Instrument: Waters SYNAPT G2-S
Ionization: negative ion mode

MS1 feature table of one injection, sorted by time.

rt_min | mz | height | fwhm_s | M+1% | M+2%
2.90 | 650.868 | 4.0e2 | 9 | - | -
2.90 | 570.890 | 2.5e2 | 21 | - | -
2.90 | 444.890 | 2.5e2 | 22 | - | -
2.90 | 533.833 | 2.4e2 | 13 | - | -
2.90 | 318.951 | 2.1e2 | 24 | - | -
2.90 | 287.889 | 2.1e2 | 8 | - | -
2.90 | 86.977 | 2.0e2 | 12 | - | -
2.92 | 408.853 | 3.7e2 | 7 | - | -
2.92 | 431.835 | 2.1e2 | 11 | - | -
2.92 | 497.819 | 2.1e2 | 25 | - | -
2.92 | 284.266 | 2.0e2 | 22 | - | -
2.92 | 792.847 | 1.6e2 | 9 | - | -
2.93 | 214.915 | 2.0e2 | 10 | - | -
2.96 | 376.904 | 2.9e2 | 51 | - | -
2.96 | 557.790 | 2.4e2 | 20 | - | -
2.96 | 786.734 | 2.1e2 | 17 | - | -
2.96 | 252.938 | 1.6e2 | 9 | - | -
2.96 | 351.251 | 1.6e2 | 19 | - | -
2.98 | 258.915 | 4.3e2 | 37 | - | -
2.98 | 317.880 | 3.7e2 | 47 | - | -
2.98 | 240.872 | 3.7e2 | 13 | - | -
2.98 | 489.799 | 3.5e2 | 29 | - | -
2.98 | 582.775 | 2.2e2 | 18 | - | -
2.98 | 178.051 | 2.0e2 | 11 | - | -
3.00 | 407.849 | 4.4e2 | 27 | - | -
3.00 | 399.867 | 2.6e2 | 11 | - | -
3.00 | 232.915 | 2.4e2 | 18 | - | -
3.00 | 543.823 | 1.7e2 | 11 | - | -
3.02 | 580.838 | 3.8e2 | 42 | - | -
3.02 | 680.793 | 2.7e2 | 22 | - | -
3.02 | 556.879 | 2.5e2 | 39 | - | -
3.02 | 89.025 | 2.4e2 | 50 | - | -
3.02 | 324.842 | 2.2e2 | 7 | - | -
3.03 | 244.881 | 6.0e2 | 9 | - | -
3.03 | 399.832 | 2.5e2 | 20 | - | -
3.03 | 447.838 | 2.4e2 | 15 | - | -
3.03 | 328.903 | 2.2e2 | 20 | - | -
3.03 | 102.949 | 2.1e2 | 32 | - | -
3.03 | 611.811 | 1.7e2 | 11 | - | -
3.03 | 452.881 | 1.7e2 | 10 | - | -
3.05 | 528.858 | 4.3e2 | 5 | - | -
3.05 | 246.921 | 3.5e2 | 6 | - | -
3.05 | 372.902 | 3.4e2 | 13 | - | -
3.05 | 716.810 | 3.1e2 | 27 | - | -
3.05 | 596.813 | 3.1e2 | 7 | - | -
3.05 | 421.814 | 3.1e2 | 14 | - | -
3.05 | 245.895 | 2.5e2 | 8 | - | -
3.05 | 158.893 | 2.4e2 | 68 | - | -
3.05 | 536.883 | 2.1e2 | 12 | - | -
3.05 | 162.955 | 1.9e2 | 25 | - | -
3.05 | 349.852 | 1.9e2 | 20 | - | -
3.05 | 786.744 | 1.9e2 | 12 | - | -
3.05 | 564.873 | 1.6e2 | 9 | - | -
3.07 | 592.873 | 6.6e2 | 12 | - | -
3.07 | 385.872 | 4.2e2 | 34 | - | -
3.07 | 248.900 | 3.2e2 | 9 | - | -
3.07 | 341.864 | 3.1e2 | 55 | - | -
3.07 | 164.895 | 2.9e2 | 18 | - | -
3.07 | 686.813 | 2.9e2 | 35 | - | -
3.07 | 468.894 | 2.2e2 | 26 | - | -
3.07 | 520.871 | 2.0e2 | 22 | - | -
3.07 | 604.869 | 2.0e2 | 47 | - | -
3.07 | 594.851 | 1.9e2 | 9 | - | -
3.07 | 491.806 | 1.7e2 | 4 | - | -
3.08 | 290.948 | 5.5e2 | 87 | - | -
3.08 | 417.843 | 3.5e2 | 39 | - | -
3.08 | 211.907 | 3.4e2 | 24 | - | -
3.08 | 222.961 | 3.2e2 | 9 | - | -
3.08 | 596.850 | 2.9e2 | 9 | - | -
3.08 | 597.775 | 2.7e2 | 35 | - | -
3.08 | 610.806 | 2.4e2 | 23 | - | -
3.08 | 181.977 | 2.0e2 | 13 | - | -
3.10 | 330.914 | 5.1e2 | 29 | - | -
3.10 | 466.887 | 5.0e2 | 15 | - | -
3.10 | 770.761 | 3.2e2 | 7 | - | -
3.10 | 497.817 | 3.1e2 | 54 | - | -
3.10 | 245.878 | 3.1e2 | 16 | - | -
3.10 | 242.872 | 2.8e2 | 32 | - | -
3.10 | 320.886 | 2.5e2 | 60 | - | -
3.10 | 587.858 | 2.2e2 | 16 | - | -
3.10 | 558.786 | 1.8e2 | 11 | - | -
3.10 | 858.799 | 1.6e2 | 10 | - | -
3.12 | 646.852 | 1.7e2 | 29 | - | -
3.12 | 148.956 | 1.7e2 | 10 | - | -
3.15 | 728.845 | 3.4e2 | 11 | - | -
3.15 | 308.891 | 3.2e2 | 25 | - | -
3.15 | 376.886 | 3.0e2 | 10 | - | -
3.15 | 565.805 | 2.8e2 | 35 | - | -
3.16 | 529.791 | 4.5e2 | 18 | 35 | -
3.16 | 507.808 | 4.0e2 | 9 | - | -
3.16 | 602.860 | 3.6e2 | 30 | - | -
3.16 | 428.895 | 3.3e2 | 9 | - | -
3.16 | 262.854 | 3.0e2 | 19 | - | -
3.16 | 227.884 | 3.0e2 | 18 | - | -
3.16 | 311.933 | 2.5e2 | 57 | - | -
3.16 | 161.894 | 2.1e2 | 49 | - | -
3.16 | 806.782 | 2.0e2 | 29 | - | -
3.16 | 706.819 | 2.0e2 | 11 | - | -
3.16 | 796.831 | 2.0e2 | 19 | - | -
3.16 | 400.867 | 2.0e2 | 34 | - | -
3.16 | 748.779 | 1.9e2 | 8 | - | -
3.18 | 722.829 | 4.5e2 | 12 | - | -
3.18 | 618.827 | 4.0e2 | 47 | - | -
3.18 | 254.925 | 4.0e2 | 17 | - | -
3.18 | 237.871 | 3.7e2 | 28 | - | -
3.18 | 292.985 | 3.5e2 | 9 | - | -
3.18 | 521.911 | 3.2e2 | 24 | - | -
3.18 | 250.964 | 2.6e2 | 25 | - | -
3.18 | 461.801 | 2.3e2 | 20 | - | -
3.18 | 760.814 | 2.2e2 | 26 | - | -
3.18 | 224.998 | 1.6e2 | 13 | - | -
3.20 | 596.843 | 5.4e2 | 7 | - | -
3.20 | 271.874 | 5.0e2 | 89 | - | -
3.20 | 324.897 | 4.2e2 | 23 | - | -
3.20 | 322.912 | 3.7e2 | 14 | - | -
3.20 | 544.827 | 3.0e2 | 25 | - | -
3.20 | 648.827 | 2.6e2 | 25 | - | -
3.20 | 854.726 | 1.8e2 | 6 | - | -
3.20 | 530.866 | 1.6e2 | 9 | - | -
3.22 | 292.925 | 8.2e2 | 110 | - | -
3.22 | 580.833 | 4.4e2 | 5 | - | -
3.22 | 206.898 | 2.2e2 | 20 | - | -
3.22 | 792.755 | 2.1e2 | 9 | - | -
3.22 | 558.790 | 2.0e2 | 24 | - | -
3.23 | 230.955 | 2.5e2 | 22 | - | -
3.23 | 284.267 | 1.9e2 | 11 | - | -
3.23 | 408.850 | 1.8e2 | 10 | - | -
3.25 | 490.800 | 3.5e2 | 31 | - | -
3.25 | 314.906 | 3.1e2 | 16 | - | -
3.25 | 458.878 | 3.1e2 | 33 | - | -
3.25 | 570.887 | 2.8e2 | 10 | - | -
3.25 | 589.899 | 2.6e2 | 31 | - | -
3.25 | 89.025 | 2.2e2 | 9 | - | -
3.25 | 396.890 | 2.0e2 | 22 | - | -
3.27 | 176.961 | 2.6e2 | 14 | - | -
3.27 | 680.790 | 1.8e2 | 7 | - | -
3.28 | 244.887 | 7.4e2 | 26 | - | -
3.28 | 232.924 | 5.3e2 | 12 | - | -
3.28 | 256.910 | 3.9e2 | 25 | - | -
3.28 | 358.935 | 2.7e2 | 32 | - | -
3.28 | 236.869 | 2.6e2 | 12 | - | -
3.28 | 362.852 | 2.6e2 | 29 | - | -
3.28 | 482.851 | 2.5e2 | 15 | - | -
3.28 | 664.828 | 2.1e2 | 19 | - | -
3.28 | 474.830 | 2.0e2 | 8 | - | -
3.28 | 492.810 | 1.9e2 | 18 | - | -
3.30 | 436.875 | 2.3e2 | 10 | - | -
3.30 | 624.844 | 2.2e2 | 7 | - | -
3.30 | 210.950 | 1.9e2 | 12 | - | -
3.30 | 256.236 | 1.8e2 | 13 | - | -
3.33 | 456.898 | 8.0e2 | 153 | - | -
3.33 | 502.902 | 4.3e2 | 15 | - | -
3.33 | 254.926 | 4.3e2 | 18 | - | -
3.33 | 178.051 | 3.1e2 | 50 | - | -
3.33 | 526.868 | 2.5e2 | 13 | - | -
3.33 | 702.774 | 2.2e2 | 12 | - | -
3.33 | 290.891 | 1.9e2 | 6 | - | -
3.33 | 732.785 | 1.7e2 | 14 | - | -
3.35 | 475.836 | 4.4e2 | 17 | - | -
3.35 | 365.887 | 3.1e2 | 46 | - | -
3.35 | 452.876 | 3.1e2 | 22 | - | -
3.35 | 422.809 | 2.6e2 | 8 | - | -
3.35 | 261.847 | 2.4e2 | 13 | - | -
3.35 | 239.871 | 2.2e2 | 22 | - | -
3.35 | 648.759 | 2.2e2 | 13 | - | -
3.35 | 436.858 | 2.2e2 | 12 | - | -
3.36 | 550.847 | 3.5e2 | 20 | - | -
3.36 | 246.920 | 2.6e2 | 9 | - | -
3.36 | 491.799 | 2.3e2 | 14 | - | -
3.36 | 716.817 | 2.3e2 | 12 | - | -
3.36 | 230.955 | 2.0e2 | 14 | - | -
3.38 | 322.903 | 4.4e2 | 15 | - | -
3.38 | 329.872 | 3.4e2 | 53 | - | -
3.38 | 718.752 | 2.4e2 | 6 | - | -
3.38 | 439.820 | 2.2e2 | 49 | - | -
3.38 | 451.883 | 2.1e2 | 31 | - | -
3.38 | 431.837 | 2.0e2 | 17 | - | -
3.38 | 744.808 | 1.9e2 | 16 | - | -
3.38 | 290.881 | 1.8e2 | 7 | - | -
3.38 | 626.871 | 1.7e2 | 13 | - | -
3.40 | 444.868 | 5.0e2 | 45 | - | -
3.40 | 670.816 | 3.2e2 | 7 | - | -
3.40 | 232.915 | 3.0e2 | 26 | - | -
3.40 | 686.811 | 2.4e2 | 19 | - | -
3.40 | 248.898 | 2.0e2 | 13 | - | -
3.40 | 162.955 | 2.0e2 | 16 | - | -
3.40 | 584.822 | 1.7e2 | 10 | - | -
3.40 | 234.931 | 1.6e2 | 6 | - | -
3.40 | 716.754 | 1.6e2 | 13 | - | -
3.42 | 195.912 | 5.1e2 | 21 | - | -
3.42 | 342.872 | 4.0e2 | 12 | - | -
3.42 | 559.784 | 2.5e2 | 12 | - | -
3.42 | 488.894 | 2.3e2 | 28 | - | -
3.42 | 181.977 | 2.0e2 | 12 | - | -
3.42 | 291.882 | 2.0e2 | 15 | - | -
3.42 | 335.890 | 1.6e2 | 10 | - | -
3.43 | 385.937 | 3.9e2 | 39 | - | -
3.43 | 227.883 | 3.3e2 | 17 | - | -
3.43 | 102.949 | 2.5e2 | 24 | - | -
3.43 | 447.841 | 2.3e2 | 10 | - | -
